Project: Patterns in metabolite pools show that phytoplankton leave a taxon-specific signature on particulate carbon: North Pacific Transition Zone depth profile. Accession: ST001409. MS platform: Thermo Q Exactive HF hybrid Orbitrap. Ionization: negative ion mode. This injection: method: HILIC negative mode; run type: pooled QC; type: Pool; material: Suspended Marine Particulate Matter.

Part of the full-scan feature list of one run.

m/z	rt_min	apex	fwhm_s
819.674	11.00	4.5e4	13
534.993	11.00	4.3e4	9
840.338	11.00	4.0e4	11
729.506	11.00	3.5e4	5
874.008	11.00	3.1e4	13
70.956	11.00	2.9e4	20
662.662	11.00	2.3e4	8
72.953	11.00	2.1e4	18
127.943	11.01	2.7e5	25
300.984	11.01	7.3e4	18
589.328	11.01	4.5e4	12
328.984	11.01	3.5e4	16
533.663	11.01	3.4e4	8
674.337	11.01	3.2e4	13
835.511	11.01	3.2e4	8
502.986	11.01	2.9e4	7
464.488	11.01	2.7e4	18
437.986	11.01	1.8e4	6
236.896	11.01	1.7e4	8
135.029	11.03	2.5e5	10
545.491	11.03	8.5e4	21
439.484	11.03	7.9e4	16
433.493	11.03	5.7e4	24
838.341	11.03	5.7e4	5
357.482	11.03	4.4e4	11
141.972	11.03	2.9e4	25
70.934	11.03	2.4e4	4
112.913	11.03	2.4e4	20
402.947	11.03	2.0e4	10
70.976	11.03	1.9e4	8
435.490	11.05	2.1e5	16
381.488	11.05	2.1e5	16
836.677	11.05	2.0e5	15
110.916	11.05	1.9e5	23
840.005	11.05	1.8e5	15
677.001	11.05	1.5e5	15
434.492	11.05	1.4e5	20
568.997	11.05	9.7e4	15
675.004	11.05	8.5e4	14
758.503	11.05	8.2e4	3
